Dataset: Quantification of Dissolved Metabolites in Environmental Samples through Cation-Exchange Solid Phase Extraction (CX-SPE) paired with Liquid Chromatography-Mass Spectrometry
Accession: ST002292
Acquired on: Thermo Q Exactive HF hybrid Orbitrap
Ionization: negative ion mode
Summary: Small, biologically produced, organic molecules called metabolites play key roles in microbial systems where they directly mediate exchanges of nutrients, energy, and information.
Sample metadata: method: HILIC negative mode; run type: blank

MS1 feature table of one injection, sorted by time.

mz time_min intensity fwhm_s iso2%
199.062 20.98 1.2e5 27 -
142.040 20.98 1.2e5 24 -
204.089 20.98 1.1e5 40 -
200.094 20.98 1.1e5 38 -
172.051 20.98 1.1e5 33 -
149.035 20.98 9.8e4 47 -
219.089 20.98 8.7e4 13 -
218.068 20.98 7.7e4 10 -
185.046 20.98 7.6e4 40 -
192.077 20.98 7.0e4 37 -
244.084 20.98 6.7e4 18 -
246.100 20.98 6.3e4 42 -
197.083 20.98 6.1e4 46 -
267.100 20.98 5.4e4 43 -
224.094 20.98 4.4e4 35 -
253.084 20.98 4.3e4 11 -
124.059 20.98 4.1e4 66 -
214.081 21.00 2.9e5 45 -
116.024 21.00 2.6e5 74 -
198.078 21.00 2.4e5 152 -
94.029 21.00 2.3e5 39 -
216.089 21.00 2.3e5 39 -
173.083 21.00 2.2e5 36 -
193.073 21.00 2.0e5 39 -
117.020 21.00 2.0e5 3 -
138.030 21.00 2.0e5 39 -
96.056 21.00 2.0e5 125 -
161.083 21.00 1.8e5 35 -
151.051 21.00 1.8e5 38 -
188.057 21.00 1.7e5 50 -
135.030 21.00 1.7e5 31 -
101.060 21.00 1.6e5 245 -
185.083 21.00 1.3e5 75 -
207.088 21.00 1.2e5 14 -
177.041 21.00 1.2e5 40 -
126.030 21.00 1.2e5 38 -
115.039 21.00 1.2e5 141 -
203.093 21.00 1.1e5 41 -
255.100 21.00 1.1e5 15 -
182.057 21.00 1.0e5 23 -
117.045 21.00 1.0e5 23 -
217.073 21.00 9.8e4 37 -
211.074 21.00 9.6e4 37 -
242.105 21.00 7.5e4 11 -
194.057 21.00 6.9e4 24 -
153.066 21.00 6.6e4 43 -
223.074 21.00 6.6e4 39 -
123.030 21.00 6.5e4 39 -
201.089 21.00 6.3e4 8 -
257.116 21.00 6.2e4 20 -
126.066 21.00 6.0e4 15 -
139.062 21.00 5.4e4 71 -
173.035 21.00 5.4e4 50 -
209.068 21.00 5.3e4 36 -
123.067 21.00 5.2e4 41 -
149.071 21.00 5.2e4 71 -
129.045 21.00 5.0e4 59 -
93.019 21.00 4.8e4 13 -
195.052 21.00 4.7e4 52 -
259.095 21.00 4.7e4 23 -
285.111 21.00 4.5e4 23 -
254.105 21.00 4.5e4 12 -
201.042 21.00 4.4e4 15 -
145.040 21.00 4.3e4 8 -
187.073 21.00 4.0e4 49 -
165.066 21.00 3.9e4 44 -
206.163 21.00 3.8e4 39 -
217.084 21.00 3.7e4 27 -
147.019 21.01 9.2e4 193 -
238.073 21.01 3.8e4 11 -
199.073 21.03 7.1e4 48 -
170.996 21.03 4.1e4 20 -
181.052 21.03 4.0e4 22 -
152.082 21.03 3.9e4 59 -
215.057 21.03 3.7e4 14 -
141.000 21.04 1.3e5 31 -
146.054 21.04 9.9e4 43 -
157.011 21.04 8.4e4 70 -
189.041 21.04 8.2e4 35 -
93.045 21.04 7.4e4 33 -
122.054 21.04 6.2e4 34 -
212.134 21.04 5.8e4 12 -
96.044 21.04 5.2e4 92 -
141.020 21.04 4.2e4 25 -
61.017 21.06 1.9e5 17 -
61.115 21.06 1.1e5 11 -
117.020 21.06 1.0e5 7 -
155.045 21.06 7.5e4 39 -
99.044 21.06 4.1e4 8 -
79.956 21.06 4.0e4 15 -
186.067 21.08 4.0e4 7 -
188.046 21.09 4.7e4 38 -
174.031 21.09 4.6e4 12 -
145.040 21.09 4.5e4 12 -
114.935 21.13 9.0e4 6 -
330.871 21.13 8.8e4 89 -
78.958 21.13 4.2e4 25 -
61.009 21.13 3.9e4 27 -
129.030 21.14 1.4e5 90 -
72.008 21.14 1.1e5 105 -
117.020 21.14 9.5e4 5 -
158.072 21.14 8.5e4 47 -
138.019 21.14 7.5e4 88 -
61.998 21.14 7.3e4 38 -
165.041 21.14 7.3e4 39 -
240.089 21.14 6.9e4 61 -
84.990 21.14 5.7e4 54 -
88.039 21.14 4.8e4 33 -
167.046 21.14 4.7e4 57 -
223.083 21.14 4.1e4 9 -
99.008 21.14 4.0e4 29 -
83.032 21.14 3.6e4 10 -
134.071 21.16 1.6e5 94 -
191.094 21.16 1.3e5 92 -
174.078 21.16 1.2e5 43 -
126.019 21.16 5.9e4 41 -
121.059 21.16 5.9e4 38 -
227.105 21.16 4.7e4 102 -
134.864 21.16 4.6e4 46 -
226.109 21.16 3.6e4 11 -
230.068 21.17 5.4e4 49 -
112.998 21.19 7.3e4 34 -
146.046 21.21 5.3e4 43 -
110.071 21.21 4.5e4 31 -
127.050 21.22 1.7e5 39 -
164.082 21.22 1.5e5 40 -
137.046 21.22 1.3e5 37 -
212.134 21.22 6.1e4 8 -
93.019 21.22 4.7e4 21 -
85.003 21.22 4.5e4 59 -
233.068 21.22 4.3e4 22 -
113.035 21.24 2.5e5 30 -
100.039 21.24 1.9e5 152 -
99.055 21.24 1.0e5 63 -
117.020 21.24 1.0e5 7 -
101.035 21.24 9.7e4 135 -
229.084 21.24 8.2e4 43 -
116.034 21.24 7.7e4 38 -
115.050 21.24 7.5e4 68 -
84.044 21.24 6.2e4 70 -
164.057 21.24 5.9e4 22 -
221.068 21.24 5.3e4 40 -
134.054 21.24 5.0e4 26 -
151.070 21.24 4.9e4 34 -
131.061 21.24 4.5e4 27 -
196.072 21.24 4.4e4 28 -
124.039 21.24 3.8e4 70 -
121.003 21.24 3.8e4 31 -
101.023 21.26 1.1e5 209 -
88.003 21.26 6.9e4 33 -
148.062 21.26 6.6e4 72 -
158.016 21.26 5.2e4 61 -
506.833 21.27 5.1e4 96 -
394.851 21.27 4.4e4 26 -
294.904 21.29 2.8e5 244 -
178.073 21.29 4.8e4 48 -
166.957 21.31 1.9e5 391 -
61.115 21.31 1.3e5 11 -
141.066 21.31 7.6e4 40 -
310.878 21.31 7.3e4 114 -
211.277 21.31 4.6e4 41 -
210.932 21.31 3.8e4 20 -
436.835 21.32 6.3e4 26 -
157.086 21.32 3.9e4 26 -
61.027 21.35 7.1e4 24 -
367.883 21.35 4.2e4 9 -
111.008 21.37 4.0e4 6 -
96.969 21.39 1.2e5 380 -
180.041 21.39 5.9e4 69 -
227.065 21.39 5.6e4 27 -
250.948 21.39 4.0e4 17 -
146.046 21.39 3.9e4 14 -
224.094 21.40 4.7e4 9 -
85.040 21.42 1.7e5 160 -
228.089 21.42 1.6e5 66 -
268.925 21.42 1.4e5 142 -
61.017 21.42 1.2e5 11 -
114.935 21.42 1.0e5 12 -
222.915 21.42 6.8e4 83 -
116.933 21.42 5.3e4 42 -
119.048 21.42 5.1e4 43 -
129.045 21.42 5.0e4 7 -
61.005 21.42 4.8e4 25 -
190.081 21.42 4.8e4 9 -
542.799 21.42 4.2e4 19 -
339.200 21.42 3.7e4 23 -
173.046 21.44 2.9e5 39 -
133.040 21.44 2.8e5 39 -
164.046 21.44 2.8e5 39 -
146.035 21.44 2.7e5 39 -
202.073 21.44 2.6e5 39 -
146.072 21.44 2.4e5 82 -
139.050 21.44 2.4e5 39 -
190.073 21.44 2.3e5 39 -
201.078 21.44 2.2e5 39 -
114.019 21.44 2.1e5 160 -
123.019 21.44 2.0e5 39 -
178.062 21.44 2.0e5 49 -
205.073 21.44 1.8e5 40 -
160.062 21.44 1.7e5 40 -
184.062 21.44 1.6e5 71 -
179.057 21.44 1.5e5 44 -
117.020 21.44 1.5e5 8 -
165.077 21.44 1.5e5 39 -
151.062 21.44 1.4e5 39 -
110.024 21.44 1.4e5 46 -
158.035 21.44 1.2e5 27 -
119.060 21.44 1.2e5 29 -
232.084 21.44 1.1e5 39 -
226.073 21.44 1.1e5 13 -
159.031 21.44 1.1e5 40 -
180.077 21.44 1.1e5 40 -
162.030 21.44 1.1e5 16 -
220.084 21.44 1.0e5 8 -
176.082 21.44 1.0e5 41 -
230.105 21.44 1.0e5 38 -
162.078 21.44 9.9e4 37 -
203.057 21.44 9.8e4 39 -
168.041 21.44 9.7e4 37 -
94.040 21.44 9.3e4 11 -
115.014 21.44 8.8e4 42 -
237.089 21.44 8.8e4 11 -
147.056 21.44 8.7e4 25 -
190.062 21.44 7.9e4 39 -
241.085 21.44 7.9e4 8 -
155.036 21.44 7.3e4 12 -
132.867 21.44 7.2e4 72 -
181.073 21.44 7.0e4 14 -
156.041 21.44 6.9e4 113 -
312.012 21.44 6.8e4 9 -
182.047 21.44 6.8e4 9 -
206.068 21.44 6.4e4 50 -
253.085 21.44 5.9e4 16 -
181.052 21.44 5.8e4 10 -
119.043 21.44 5.3e4 40 -
137.071 21.44 5.3e4 25 -
347.886 21.44 5.2e4 35 -
215.057 21.44 5.2e4 28 -
257.116 21.44 5.1e4 22 -
174.042 21.44 4.9e4 7 -
256.085 21.44 4.8e4 13 -
192.089 21.44 4.8e4 10 -
154.025 21.44 4.7e4 39 -
152.082 21.44 4.6e4 8 -
167.046 21.44 4.5e4 9 -
186.067 21.44 4.4e4 18 -
214.109 21.44 4.1e4 9 -
102.019 21.44 4.1e4 9 -
242.176 21.44 4.0e4 24 -
79.956 21.44 3.8e4 8 -
179.093 21.44 3.7e4 19 -
152.046 21.45 2.6e5 63 -
172.062 21.45 2.4e5 76 -
140.046 21.45 2.0e5 75 -
96.056 21.45 1.9e5 28 -
84.019 21.45 1.7e5 50 -
98.035 21.45 1.7e5 8 -
191.057 21.45 1.7e5 39 -
108.056 21.45 1.6e5 74 -
104.024 21.45 1.3e5 7 -
79.029 21.45 1.2e5 20 -
212.132 21.45 6.4e4 8 -
112.051 21.45 5.8e4 8 -
96.019 21.45 4.9e4 27 -
69.016 21.45 4.4e4 9 -
291.896 21.45 4.1e4 36 -
227.068 21.47 7.5e4 7 -
61.036 21.47 7.4e4 20 -
262.908 21.47 6.2e4 11 -
158.016 21.47 4.4e4 9 -
254.105 21.47 3.9e4 8 -
201.042 21.47 3.7e4 10 -
156.943 21.48 8.7e4 39 -
128.046 21.48 4.1e4 31 -
272.019 21.48 4.1e4 15 -
142.061 21.48 4.0e4 17 -
128.034 21.50 7.9e4 120 -
208.934 21.50 7.2e4 125 -
229.073 21.50 4.9e4 11 -
